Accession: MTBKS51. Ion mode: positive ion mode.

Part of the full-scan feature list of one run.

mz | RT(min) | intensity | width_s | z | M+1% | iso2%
573.452 | 16.63 | 2.6e2 | 5 | - | - | -
454.380 | 16.63 | 1.9e2 | 14 | - | - | -
589.494 | 16.63 | 1.9e2 | 5 | - | - | -
570.459 | 16.64 | 2.4e2 | 37 | - | - | -
525.454 | 16.65 | 2.4e2 | 5 | - | - | -
592.550 | 16.65 | 1.9e2 | 6 | - | - | -
608.570 | 16.65 | 1.8e2 | 6 | - | - | -
538.483 | 16.66 | 2.3e2 | 10 | - | - | -
564.514 | 16.66 | 2.1e2 | 8 | - | - | -
451.390 | 16.66 | 1.9e2 | 4 | - | - | -
557.446 | 16.66 | 1.8e2 | 4 | - | - | -
524.458 | 16.67 | 3.7e2 | 6 | - | - | -
529.421 | 16.67 | 2.8e2 | 54 | 1 | 46 | -
517.430 | 16.67 | 1.8e2 | 70 | - | - | -
491.418 | 16.67 | 1.8e2 | 5 | - | - | -
485.377 | 16.67 | 2.6e2 | 68 | - | - | -
480.423 | 16.67 | 2.1e2 | 28 | - | - | -
441.353 | 16.67 | 1.9e2 | 7 | - | - | -
537.479 | 16.67 | 1.8e2 | 4 | - | - | -
803.538 | 16.69 | 2.9e2 | 3 | 1 | 66 | -
481.424 | 16.69 | 1.9e2 | 20 | - | - | -
535.472 | 16.69 | 1.9e2 | 12 | - | - | -
391.273 | 16.70 | 1.8e3 | 5 | - | - | -
392.281 | 16.70 | 6.2e2 | 4 | - | - | -
413.259 | 16.70 | 5.7e2 | 4 | 1 | 27 | -
149.020 | 16.70 | 5.3e2 | 4 | - | - | -
279.155 | 16.70 | 2.8e2 | 4 | - | - | -
594.569 | 16.70 | 1.8e2 | 4 | - | - | -
600.492 | 16.71 | 1.8e2 | 15 | - | - | -
371.304 | 16.72 | 2.6e2 | 5 | - | - | -
604.535 | 16.72 | 1.8e2 | 3 | - | - | -
437.375 | 16.73 | 1.9e2 | 6 | - | - | -
379.297 | 16.73 | 1.8e2 | 76 | - | - | -
473.371 | 16.73 | 1.7e2 | 5 | - | - | -
393.302 | 16.73 | 2.7e2 | 15 | - | - | -
447.355 | 16.73 | 2.2e2 | 66 | - | - | -
550.495 | 16.73 | 1.9e2 | 10 | - | - | -
574.482 | 16.73 | 1.9e2 | 15 | - | - | -
563.497 | 16.73 | 1.8e2 | 5 | - | - | -
590.543 | 16.73 | 1.8e2 | 5 | - | - | -
521.465 | 16.73 | 1.8e2 | 8 | - | - | -
564.520 | 16.73 | 1.8e2 | 3 | - | - | -
580.546 | 16.74 | 2.0e2 | 2 | - | - | -
536.489 | 16.75 | 1.8e2 | 17 | - | - | -
614.493 | 16.76 | 2.4e2 | 14 | - | - | -
578.539 | 16.76 | 2.1e2 | 10 | - | - | -
551.478 | 16.76 | 2.0e2 | 6 | - | - | -
609.545 | 16.76 | 1.8e2 | 5 | - | - | -
601.497 | 16.78 | 1.7e2 | 18 | - | - | -
491.417 | 16.78 | 1.7e2 | 3 | - | - | -
454.374 | 16.79 | 2.0e2 | 18 | - | - | -
606.575 | 16.79 | 1.7e2 | 5 | - | - | -
562.492 | 16.80 | 2.1e2 | 8 | - | - | -
610.174 | 16.82 | 1.3e3 | 8 | 1 | 57 | 44
624.192 | 16.82 | 2.2e2 | 8 | 1 | 63 | 51
592.548 | 16.82 | 1.9e2 | 5 | - | - | -
605.526 | 16.82 | 1.8e2 | 5 | - | - | -
603.515 | 16.83 | 1.7e2 | 5 | - | - | -
561.475 | 16.84 | 2.0e2 | 5 | - | - | -
493.431 | 16.84 | 1.9e2 | 34 | - | - | -
538.494 | 16.84 | 2.1e2 | 13 | - | - | -
602.522 | 16.84 | 1.8e2 | 10 | - | - | -
632.569 | 16.85 | 1.8e2 | 9 | - | - | -
547.471 | 16.85 | 1.8e2 | 5 | - | - | -
607.542 | 16.85 | 1.7e2 | 4 | - | - | -
561.464 | 16.86 | 2.4e2 | 7 | - | - | -
564.522 | 16.86 | 1.8e2 | 5 | - | - | -
459.350 | 16.86 | 1.8e2 | 14 | - | - | -
587.487 | 16.86 | 1.7e2 | 2 | - | - | -
563.488 | 16.87 | 2.3e2 | 15 | - | - | -
565.494 | 16.87 | 2.1e2 | 4 | - | - | -
615.498 | 16.87 | 1.9e2 | 13 | - | - | -
473.368 | 16.87 | 1.8e2 | 18 | 1 | 49 | -
545.457 | 16.87 | 1.8e2 | 20 | - | - | -
650.602 | 16.87 | 1.7e2 | 4 | - | - | -
454.381 | 16.87 | 1.7e2 | 7 | - | - | -
595.529 | 16.88 | 1.9e2 | 4 | - | - | -
527.426 | 16.88 | 1.8e2 | 35 | - | - | -
607.534 | 16.88 | 1.7e2 | 4 | - | - | -
533.461 | 16.88 | 1.7e2 | 20 | - | - | -
612.515 | 16.89 | 1.9e2 | 5 | - | - | -
493.426 | 16.89 | 2.0e2 | 8 | - | - | -
577.502 | 16.89 | 2.0e2 | 7 | - | - | -
576.514 | 16.89 | 1.8e2 | 5 | - | - | -
592.557 | 16.89 | 1.8e2 | 3 | - | - | -
501.400 | 16.89 | 1.7e2 | 28 | - | - | -
620.589 | 16.89 | 1.7e2 | 7 | - | - | -
484.382 | 16.92 | 2.6e2 | 6 | - | - | -
605.520 | 16.92 | 1.8e2 | 3 | - | - | -
468.393 | 16.92 | 1.7e2 | 8 | - | - | -
586.482 | 16.93 | 1.8e2 | 8 | - | - | -
523.476 | 16.93 | 1.7e2 | 5 | - | - | -
537.482 | 16.95 | 1.9e2 | 7 | - | - | -
524.476 | 16.95 | 2.0e2 | 3 | - | - | -
622.577 | 16.95 | 1.9e2 | 5 | - | - | -
587.489 | 16.95 | 1.8e2 | 6 | - | - | -
536.156 | 16.96 | 9.9e2 | 6 | 1 | 51 | 37
764.522 | 16.99 | 4.7e2 | 4 | 1 | 58 | -
769.482 | 16.99 | 2.9e2 | 3 | 1 | 53 | -
575.479 | 16.99 | 2.0e2 | 3 | - | - | -
620.579 | 16.99 | 1.9e2 | 5 | - | - | -
493.431 | 17.01 | 1.7e2 | 7 | - | - | -
596.487 | 17.03 | 2.3e2 | 5 | - | - | -
612.510 | 17.03 | 2.0e2 | 11 | - | - | -
555.455 | 17.03 | 1.9e2 | 6 | - | - | -
702.206 | 17.03 | 1.9e2 | 3 | 3 | 78 | -
659.531 | 17.03 | 1.8e2 | 13 | - | - | -
606.564 | 17.04 | 2.3e2 | 9 | - | - | -
590.522 | 17.04 | 2.3e2 | 7 | - | - | -
597.497 | 17.04 | 2.2e2 | 8 | - | - | -
621.552 | 17.04 | 1.8e2 | 9 | - | - | -
340.353 | 17.05 | 2.9e2 | 4 | - | - | -
565.494 | 17.05 | 2.6e2 | 11 | - | - | -
617.511 | 17.05 | 2.2e2 | 20 | - | - | -
445.323 | 17.05 | 2.1e2 | 36 | - | - | -
598.508 | 17.05 | 2.0e2 | 15 | - | - | -
611.506 | 17.05 | 1.9e2 | 20 | - | - | -
546.469 | 17.05 | 1.9e2 | 36 | - | - | -
524.488 | 17.05 | 1.7e2 | 3 | - | - | -
629.527 | 17.05 | 1.7e2 | 10 | - | - | -
637.552 | 17.05 | 1.7e2 | 8 | - | - | -
338.309 | 17.06 | 2.5e3 | 2 | - | - | -
675.666 | 17.06 | 1.9e3 | 3 | 1 | 52 | 16
339.332 | 17.06 | 1.8e3 | 3 | - | - | -
338.777 | 17.06 | 8.4e2 | 2 | - | - | -
338.866 | 17.06 | 7.5e2 | 3 | - | - | -
321.309 | 17.06 | 3.1e2 | 4 | - | - | -
228.191 | 17.06 | 3.1e2 | 4 | - | - | -
578.529 | 17.06 | 2.6e2 | 12 | - | - | -
338.620 | 17.06 | 2.5e2 | 2 | - | - | -
601.486 | 17.06 | 2.5e2 | 7 | - | - | -
449.372 | 17.06 | 2.5e2 | 110 | - | - | -
559.468 | 17.06 | 2.4e2 | 57 | - | - | -
527.424 | 17.06 | 2.1e2 | 9 | - | - | -
501.407 | 17.06 | 2.1e2 | 3 | - | - | -
496.441 | 17.06 | 2.0e2 | 20 | - | - | -
499.391 | 17.06 | 1.9e2 | 15 | - | - | -
513.411 | 17.06 | 1.9e2 | 15 | - | - | -
655.539 | 17.06 | 1.8e2 | 40 | - | - | -
489.396 | 17.06 | 2.7e2 | 24 | - | - | -
591.513 | 17.06 | 2.2e2 | 8 | - | - | -
607.539 | 17.06 | 2.1e2 | 12 | - | - | -
603.509 | 17.06 | 2.0e2 | 20 | - | - | -
613.509 | 17.06 | 2.0e2 | 29 | - | - | -
515.417 | 17.06 | 2.0e2 | 21 | - | - | -
656.545 | 17.06 | 1.8e2 | 8 | - | - | -
561.472 | 17.07 | 2.7e2 | 11 | - | - | -
576.506 | 17.07 | 2.4e2 | 13 | - | - | -
562.489 | 17.07 | 2.4e2 | 8 | - | - | -
517.429 | 17.07 | 2.3e2 | 40 | - | - | -
533.458 | 17.07 | 2.2e2 | 12 | - | - | -
586.475 | 17.07 | 2.1e2 | 11 | - | - | -
545.462 | 17.07 | 2.0e2 | 5 | - | - | -
512.410 | 17.07 | 1.9e2 | 3 | - | - | -
549.471 | 17.08 | 2.8e2 | 7 | - | - | -
551.483 | 17.08 | 2.5e2 | 8 | - | - | -
536.484 | 17.08 | 2.5e2 | 6 | - | - | -
482.410 | 17.08 | 2.4e2 | 25 | - | - | -
507.445 | 17.08 | 2.2e2 | 47 | - | - | -
630.539 | 17.08 | 2.0e2 | 4 | - | - | -
312.321 | 17.08 | 1.7e2 | 4 | - | - | -
454.395 | 17.09 | 3.9e2 | 3 | - | - | -
573.463 | 17.09 | 2.7e2 | 37 | - | - | -
658.519 | 17.09 | 2.5e2 | 11 | - | - | -
547.465 | 17.09 | 2.3e2 | 13 | - | - | -
618.553 | 17.09 | 2.2e2 | 3 | - | - | -
569.463 | 17.09 | 2.1e2 | 9 | - | - | -
644.545 | 17.09 | 2.1e2 | 9 | - | - | -
468.401 | 17.09 | 1.9e2 | 4 | - | - | -
633.547 | 17.09 | 1.8e2 | 13 | - | - | -
700.576 | 17.09 | 1.8e2 | 20 | - | - | -
621.563 | 17.09 | 1.8e2 | 3 | - | - | -
438.375 | 17.09 | 1.8e2 | 66 | - | - | -
508.456 | 17.09 | 1.7e2 | 16 | - | - | -
570.457 | 17.10 | 2.7e2 | 7 | - | - | -
604.542 | 17.10 | 2.3e2 | 17 | - | - | -
609.542 | 17.10 | 2.2e2 | 9 | - | - | -
556.448 | 17.10 | 2.0e2 | 7 | - | - | -
648.596 | 17.10 | 2.0e2 | 11 | - | - | -
467.410 | 17.10 | 1.8e2 | 33 | - | - | -
618.571 | 17.10 | 1.8e2 | 5 | - | - | -
440.356 | 17.11 | 2.7e2 | 94 | - | - | -
519.445 | 17.11 | 2.3e2 | 41 | - | - | -
588.510 | 17.11 | 1.9e2 | 6 | - | - | -
560.486 | 17.11 | 1.9e2 | 14 | - | - | -
494.438 | 17.11 | 1.8e2 | 51 | - | - | -
528.410 | 17.11 | 2.8e2 | 98 | - | - | -
535.473 | 17.11 | 2.3e2 | 45 | - | - | -
526.426 | 17.11 | 2.3e2 | 54 | - | - | -
548.482 | 17.11 | 2.1e2 | 20 | - | - | -
445.319 | 17.11 | 2.1e2 | 4 | - | - | -
499.398 | 17.11 | 1.8e2 | 10 | - | - | -
549.482 | 17.12 | 2.2e2 | 4 | - | - | -
628.527 | 17.12 | 1.9e2 | 36 | - | - | -
534.474 | 17.13 | 1.8e2 | 18 | - | - | -
561.490 | 17.13 | 1.8e2 | 9 | - | - | -
538.510 | 17.13 | 1.7e2 | 5 | - | - | -
577.505 | 17.14 | 1.9e2 | 3 | - | - | -
572.454 | 17.15 | 2.7e2 | 44 | - | - | -
566.521 | 17.15 | 2.6e2 | 8 | - | - | -
537.483 | 17.15 | 2.2e2 | 7 | - | - | -
437.371 | 17.15 | 1.9e2 | 43 | - | - | -
555.458 | 17.15 | 1.8e2 | 6 | - | - | -
702.551 | 17.15 | 1.7e2 | 4 | - | - | -
611.533 | 17.16 | 1.9e2 | 3 | - | - | -
498.393 | 17.16 | 1.8e2 | 26 | - | - | -
563.473 | 17.17 | 3.9e2 | 5 | - | - | -
484.378 | 17.17 | 3.1e2 | 41 | - | - | -
571.463 | 17.17 | 2.7e2 | 39 | - | - | -
608.566 | 17.17 | 2.7e2 | 15 | - | - | -
614.500 | 17.17 | 2.5e2 | 4 | - | - | -
585.479 | 17.17 | 2.3e2 | 12 | - | - | -
600.495 | 17.17 | 2.2e2 | 22 | - | - | -
535.479 | 17.17 | 2.1e2 | 5 | - | - | -
588.521 | 17.17 | 1.9e2 | 6 | - | - | -
506.438 | 17.17 | 1.8e2 | 31 | - | - | -
592.548 | 17.17 | 2.7e2 | 10 | - | - | -
557.453 | 17.17 | 2.2e2 | 48 | - | - | -
602.521 | 17.17 | 2.0e2 | 9 | - | - | -
552.511 | 17.18 | 2.8e2 | 12 | - | - | -
606.557 | 17.18 | 2.6e2 | 8 | - | - | -
594.542 | 17.19 | 3.3e2 | 9 | - | - | -
536.486 | 17.19 | 2.3e2 | 14 | - | - | -
401.281 | 17.19 | 2.0e2 | 47 | - | - | -
559.471 | 17.19 | 1.9e2 | 5 | - | - | -
591.527 | 17.19 | 1.7e2 | 5 | - | - | -
489.398 | 17.20 | 2.4e2 | 18 | - | - | -
467.417 | 17.20 | 1.8e2 | 14 | - | - | -
634.600 | 17.21 | 2.0e2 | 5 | - | - | -
499.398 | 17.22 | 1.8e2 | 3 | - | - | -
532.450 | 17.22 | 1.7e2 | 7 | - | - | -
419.321 | 17.22 | 2.2e2 | 41 | 1 | 36 | -
601.499 | 17.22 | 2.2e2 | 10 | - | - | -
589.500 | 17.22 | 2.1e2 | 4 | - | - | -
574.489 | 17.22 | 2.1e2 | 11 | - | - | -
459.351 | 17.22 | 2.1e2 | 34 | - | - | -
632.575 | 17.22 | 2.0e2 | 3 | - | - | -
648.606 | 17.22 | 1.9e2 | 5 | - | - | -
582.570 | 17.22 | 1.7e2 | 7 | - | - | -
537.497 | 17.22 | 1.7e2 | 5 | - | - | -
564.513 | 17.23 | 2.7e2 | 10 | - | - | -
614.501 | 17.23 | 2.6e2 | 4 | - | - | -
605.527 | 17.23 | 2.1e2 | 2 | - | - | -
496.445 | 17.23 | 1.8e2 | 7 | - | - | -
606.564 | 17.24 | 2.4e2 | 11 | - | - | -
538.492 | 17.24 | 2.4e2 | 5 | - | - | -
656.554 | 17.24 | 2.0e2 | 6 | - | - | -
614.495 | 17.25 | 2.6e2 | 29 | - | - | -
588.508 | 17.25 | 1.9e2 | 7 | - | - | -
551.482 | 17.26 | 2.5e2 | 4 | - | - | -
451.386 | 17.26 | 2.4e2 | 115 | - | - | -
423.344 | 17.26 | 1.8e2 | 9 | - | - | -
571.466 | 17.27 | 2.5e2 | 33 | - | - | -
581.521 | 17.27 | 2.3e2 | 4 | - | - | -
520.452 | 17.27 | 1.9e2 | 31 | - | - | -
622.606 | 17.27 | 1.9e2 | 4 | - | - | -
455.385 | 17.27 | 1.7e2 | 4 | - | - | -
550.496 | 17.28 | 2.5e2 | 35 | - | - | -
561.471 | 17.28 | 2.4e2 | 7 | - | - | -
656.548 | 17.28 | 1.8e2 | 2 | - | - | -
627.525 | 17.28 | 1.7e2 | 10 | - | - | -
496.434 | 17.28 | 2.0e2 | 5 | - | - | -
624.587 | 17.28 | 1.9e2 | 3 | - | - | -
646.584 | 17.29 | 2.1e2 | 23 | - | - | -
542.435 | 17.29 | 1.8e2 | 20 | - | - | -
576.514 | 17.30 | 2.3e2 | 17 | - | - | -
562.496 | 17.31 | 2.3e2 | 28 | - | - | -
605.531 | 17.31 | 2.0e2 | 5 | - | - | -
468.397 | 17.31 | 2.0e2 | 30 | - | - | -
599.501 | 17.31 | 1.9e2 | 39 | - | - | -
569.469 | 17.31 | 1.9e2 | 14 | - | - | -
633.553 | 17.32 | 1.8e2 | 10 | - | - | -
537.491 | 17.32 | 1.7e2 | 5 | - | - | -
566.529 | 17.33 | 2.5e2 | 11 | - | - | -
523.469 | 17.33 | 1.7e2 | 5 | - | - | -
604.538 | 17.34 | 2.2e2 | 6 | - | - | -
591.513 | 17.35 | 2.1e2 | 4 | - | - | -
763.512 | 17.36 | 4.2e2 | 7 | - | - | -
580.538 | 17.36 | 2.6e2 | 10 | - | - | -
589.508 | 17.36 | 1.8e2 | 5 | - | - | -
709.522 | 17.36 | 1.8e2 | 6 | - | - | -
764.530 | 17.37 | 4.8e2 | 7 | 1 | 52 | -
750.515 | 17.37 | 3.5e2 | 7 | 1 | 63 | -
663.456 | 17.37 | 3.0e2 | 7 | 1 | 45 | -
573.470 | 17.37 | 2.5e2 | 21 | - | - | -
694.495 | 17.37 | 2.5e2 | 6 | - | - | -
498.398 | 17.37 | 1.9e2 | 2 | - | - | -
658.517 | 17.37 | 1.9e2 | 6 | - | - | -
102.126 | 17.37 | 1.8e2 | 106 | - | - | -
708.507 | 17.38 | 2.7e2 | 6 | - | - | -
549.478 | 17.39 | 2.6e2 | 6 | - | - | -
571.460 | 17.39 | 2.4e2 | 5 | - | - | -
496.440 | 17.39 | 2.0e2 | 10 | - | - | -
588.508 | 17.39 | 1.9e2 | 4 | - | - | -
551.496 | 17.39 | 2.2e2 | 7 | - | - | -
493.428 | 17.39 | 2.2e2 | 23 | - | - | -
587.489 | 17.39 | 2.1e2 | 13 | - | - | -
527.429 | 17.39 | 1.8e2 | 11 | - | - | -
592.546 | 17.40 | 2.5e2 | 10 | - | - | -
606.571 | 17.40 | 1.9e2 | 3 | - | - | -
642.543 | 17.40 | 1.7e2 | 48 | - | - | -
580.560 | 17.41 | 1.9e2 | 6 | - | - | -
579.508 | 17.42 | 2.3e2 | 14 | - | - | -
538.501 | 17.42 | 2.2e2 | 7 | - | - | -
577.498 | 17.43 | 2.2e2 | 4 | - | - | -
617.510 | 17.43 | 2.1e2 | 11 | - | - | -
603.516 | 17.43 | 2.0e2 | 13 | - | - | -
484.379 | 17.44 | 2.9e2 | 24 | - | - | -
593.521 | 17.44 | 2.4e2 | 3 | - | - | -
628.525 | 17.44 | 1.9e2 | 20 | - | - | -
672.571 | 17.44 | 1.9e2 | 26 | - | - | -
622.582 | 17.44 | 2.3e2 | 6 | - | - | -
548.482 | 17.44 | 2.2e2 | 34 | - | - | -
604.548 | 17.44 | 2.0e2 | 7 | - | - | -
529.428 | 17.45 | 2.6e2 | 5 | - | - | -
563.484 | 17.45 | 2.5e2 | 5 | - | - | -
533.461 | 17.45 | 2.3e2 | 11 | - | - | -
539.470 | 17.45 | 2.2e2 | 4 | - | - | -
566.545 | 17.45 | 2.1e2 | 4 | - | - | -
636.605 | 17.45 | 2.1e2 | 7 | - | - | -
607.535 | 17.45 | 2.1e2 | 5 | - | - | -
589.496 | 17.45 | 2.0e2 | 3 | - | - | -
658.518 | 17.45 | 1.9e2 | 3 | - | - | -
635.566 | 17.45 | 1.8e2 | 7 | - | - | -
625.528 | 17.45 | 1.7e2 | 8 | - | - | -
580.546 | 17.46 | 2.4e2 | 5 | - | - | -
574.489 | 17.46 | 2.0e2 | 10 | - | - | -
816.633 | 17.46 | 2.0e2 | 5 | 1 | 60 | -
772.606 | 17.47 | 2.5e2 | 6 | - | - | -
576.502 | 17.47 | 2.4e2 | 4 | - | - | -
618.552 | 17.47 | 2.3e2 | 5 | - | - | -
634.586 | 17.47 | 2.2e2 | 13 | - | - | -
549.487 | 17.47 | 2.0e2 | 4 | - | - | -
606.562 | 17.48 | 2.4e2 | 22 | - | - | -
538.490 | 17.48 | 2.3e2 | 5 | - | - | -
587.491 | 17.48 | 2.2e2 | 15 | - | - | -
467.411 | 17.48 | 2.0e2 | 6 | - | - | -
583.476 | 17.48 | 1.9e2 | 18 | - | - | -
532.455 | 17.48 | 1.8e2 | 18 | - | - | -
550.501 | 17.49 | 2.4e2 | 23 | - | - | -
562.497 | 17.49 | 2.3e2 | 10 | - | - | -
561.473 | 17.49 | 2.1e2 | 5 | - | - | -
556.448 | 17.49 | 1.9e2 | 19 | - | - | -
509.458 | 17.49 | 1.8e2 | 21 | - | - | -
619.527 | 17.50 | 2.4e2 | 5 | - | - | -
506.438 | 17.50 | 1.7e2 | 22 | - | - | -
758.215 | 17.50 | 1.7e2 | 10 | - | - | -
728.586 | 17.50 | 3.1e2 | 6 | 1 | 48 | -
644.546 | 17.50 | 2.0e2 | 12 | - | - | -
646.592 | 17.50 | 1.7e2 | 7 | - | - | -
638.594 | 17.50 | 1.7e2 | 3 | - | - | -
449.369 | 17.51 | 2.0e2 | 5 | - | - | -
684.560 | 17.52 | 3.3e2 | 6 | 1 | 61 | -
590.527 | 17.52 | 2.4e2 | 40 | - | - | -
576.513 | 17.52 | 2.3e2 | 5 | - | - | -
700.589 | 17.52 | 1.8e2 | 10 | - | - | -
698.590 | 17.52 | 1.7e2 | 19 | - | - | -
537.498 | 17.52 | 1.7e2 | 8 | - | - | -
564.509 | 17.53 | 2.6e2 | 17 | - | - | -
542.433 | 17.53 | 2.0e2 | 19 | - | - | -
632.577 | 17.53 | 1.9e2 | 5 | - | - | -
529.429 | 17.54 | 2.6e2 | 3 | - | - | -
531.441 | 17.54 | 2.2e2 | 3 | - | - | -
563.489 | 17.54 | 2.1e2 | 7 | - | - | -
662.606 | 17.54 | 1.7e2 | 6 | - | - | -
640.536 | 17.55 | 3.3e2 | 9 | 1 | 65 | -
489.397 | 17.55 | 2.4e2 | 7 | - | - | -
598.517 | 17.55 | 1.8e2 | 4 | - | - | -
584.498 | 17.55 | 1.7e2 | 6 | - | - | -
684.195 | 17.55 | 6.2e2 | 8 | 1 | 64 | 57
698.211 | 17.55 | 1.8e2 | 10 | 1 | 67 | 59
596.506 | 17.56 | 2.9e2 | 4 | - | - | -
600.492 | 17.56 | 2.1e2 | 15 | - | - | -
610.522 | 17.56 | 1.7e2 | 9 | - | - | -
624.572 | 17.57 | 2.3e2 | 3 | - | - | -
630.538 | 17.57 | 1.9e2 | 5 | - | - | -
557.451 | 17.58 | 2.9e2 | 9 | - | - | -
565.496 | 17.58 | 2.4e2 | 7 | - | - | -
658.518 | 17.58 | 1.7e2 | 8 | - | - | -
566.519 | 17.59 | 2.8e2 | 6 | - | - | -
553.486 | 17.59 | 2.5e2 | 4 | - | - | -
467.413 | 17.59 | 1.7e2 | 8 | - | - | -
513.408 | 17.60 | 2.7e2 | 36 | - | - | -
604.540 | 17.60 | 2.5e2 | 19 | - | - | -
146.978 | 17.61 | 3.4e2 | 14 | - | - | -
103.955 | 17.61 | 2.2e2 | 15 | - | - | -
508.452 | 17.61 | 2.1e2 | 31 | - | - | -
357.256 | 17.61 | 1.8e2 | 44 | - | - | -
469.388 | 17.61 | 2.2e2 | 3 | - | - | -
401.281 | 17.61 | 2.2e2 | 26 | - | - | -
459.345 | 17.61 | 1.8e2 | 8 | - | - | -
445.319 | 17.62 | 2.5e2 | 29 | - | - | -
636.591 | 17.62 | 2.1e2 | 6 | - | - | -
602.521 | 17.62 | 2.0e2 | 23 | - | - | -
608.567 | 17.63 | 2.5e2 | 7 | - | - | -
605.525 | 17.63 | 2.1e2 | 6 | - | - | -
524.481 | 17.63 | 2.1e2 | 15 | - | - | -
588.510 | 17.64 | 2.0e2 | 18 | - | - | -
545.463 | 17.64 | 2.0e2 | 2 | - | - | -
600.497 | 17.64 | 1.9e2 | 4 | - | - | -
